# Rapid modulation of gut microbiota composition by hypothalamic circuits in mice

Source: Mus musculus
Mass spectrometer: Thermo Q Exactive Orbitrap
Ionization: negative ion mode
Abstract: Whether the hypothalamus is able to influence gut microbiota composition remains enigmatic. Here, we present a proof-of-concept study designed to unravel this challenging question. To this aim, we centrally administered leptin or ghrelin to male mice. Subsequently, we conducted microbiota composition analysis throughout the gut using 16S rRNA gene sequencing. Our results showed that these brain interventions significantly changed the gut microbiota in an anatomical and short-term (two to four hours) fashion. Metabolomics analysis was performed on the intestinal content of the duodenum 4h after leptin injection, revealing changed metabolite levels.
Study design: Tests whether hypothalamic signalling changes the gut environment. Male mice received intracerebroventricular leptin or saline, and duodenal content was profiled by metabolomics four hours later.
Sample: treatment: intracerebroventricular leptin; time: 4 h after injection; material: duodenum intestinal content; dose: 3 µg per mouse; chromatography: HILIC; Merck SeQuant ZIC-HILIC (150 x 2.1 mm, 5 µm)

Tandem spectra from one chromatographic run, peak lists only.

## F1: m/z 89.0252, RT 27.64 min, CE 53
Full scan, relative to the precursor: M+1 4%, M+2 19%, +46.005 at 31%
89.0251 100
64.5053 4
53.8495 4
57.0448 4
54.4750 3

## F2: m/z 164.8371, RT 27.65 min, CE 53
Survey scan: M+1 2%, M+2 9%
164.8372 100
96.9236 6
64.9711 5
53.9055 5

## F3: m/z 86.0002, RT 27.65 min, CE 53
86.0002 100
75.6448 9
69.7223 9
58.3498 8

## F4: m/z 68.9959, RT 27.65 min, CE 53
55.4247 100

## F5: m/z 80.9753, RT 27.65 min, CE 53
73.3352 100
68.7738 86

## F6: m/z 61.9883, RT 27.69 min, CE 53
61.9883 100

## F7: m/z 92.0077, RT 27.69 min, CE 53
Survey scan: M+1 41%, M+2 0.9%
75.0861 100
67.7199 97

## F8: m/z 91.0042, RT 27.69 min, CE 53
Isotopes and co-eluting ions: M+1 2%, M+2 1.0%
79.6875 100
86.7235 92
72.1759 81
86.8360 81
55.8175 81
56.6476 77

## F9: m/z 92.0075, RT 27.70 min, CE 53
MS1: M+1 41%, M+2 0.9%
86.5114 100
69.3118 94
60.9149 89
54.4327 70

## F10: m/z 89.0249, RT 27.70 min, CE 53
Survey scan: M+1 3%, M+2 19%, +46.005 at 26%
89.0252 100
81.0487 4
68.6689 4
83.9223 4
50.2163 3

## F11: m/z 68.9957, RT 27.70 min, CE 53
64.4443 100
62.7566 96
57.7485 90
52.8202 79

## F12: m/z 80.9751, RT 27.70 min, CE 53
74.0073 100
76.7041 98
65.3865 91
60.9881 81

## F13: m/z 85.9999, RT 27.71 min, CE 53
86.0002 100
83.9339 9
77.3458 8
75.0204 7

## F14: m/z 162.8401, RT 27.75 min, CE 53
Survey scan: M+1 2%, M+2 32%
162.8405 100
61.9883 41
91.9908 3
154.8503 2
83.9886 2
57.9250 2

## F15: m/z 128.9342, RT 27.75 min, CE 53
84.9436 100
91.9901 18
70.8995 11
110.9898 11

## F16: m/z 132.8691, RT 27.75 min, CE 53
68.9959 100
132.8692 89
71.0142 25
115.0055 22
91.9918 11
66.9879 8
53.9698 7

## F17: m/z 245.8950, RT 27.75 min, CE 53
61.9883 100

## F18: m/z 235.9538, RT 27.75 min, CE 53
61.9883 100
101.9689 3
109.1944 3
93.4183 3
213.8345 3
144.6661 3

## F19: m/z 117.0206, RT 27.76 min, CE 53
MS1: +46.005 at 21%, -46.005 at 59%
73.0297 100
99.9268 79
117.0204 39
91.9903 25

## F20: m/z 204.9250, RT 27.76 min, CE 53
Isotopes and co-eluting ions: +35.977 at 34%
61.9883 100
91.9922 8
70.9735 5
58.7179 5
58.8593 5
71.1305 5
52.2779 5
74.7220 4

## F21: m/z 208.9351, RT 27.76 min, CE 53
91.9893 100
141.1824 78
154.9487 77
167.1834 76
91.9938 75
134.9331 74
204.8417 67

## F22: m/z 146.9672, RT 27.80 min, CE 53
61.9884 100

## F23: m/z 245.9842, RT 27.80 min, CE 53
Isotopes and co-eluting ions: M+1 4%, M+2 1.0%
61.9883 100

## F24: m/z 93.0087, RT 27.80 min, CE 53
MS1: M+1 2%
93.0105 100
65.0146 74
64.0068 54
65.9987 34
62.8936 25

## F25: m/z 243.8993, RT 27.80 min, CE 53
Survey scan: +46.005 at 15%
61.9883 100
243.9002 4
89.9266 4

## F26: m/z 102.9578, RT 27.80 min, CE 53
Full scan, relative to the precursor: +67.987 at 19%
91.9903 100
61.9884 88
59.0138 61
92.8954 42

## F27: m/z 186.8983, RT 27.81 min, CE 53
61.9883 100
122.8956 28
186.8995 7
137.5834 4
59.6029 4
60.3365 3
55.4740 3

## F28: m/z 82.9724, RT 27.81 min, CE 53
52.0349 100
65.8135 95

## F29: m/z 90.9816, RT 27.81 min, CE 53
62.3090 100
80.9076 97
54.3635 85
61.7994 85

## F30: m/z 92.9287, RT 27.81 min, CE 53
65.0146 100
92.9289 68
64.0068 40
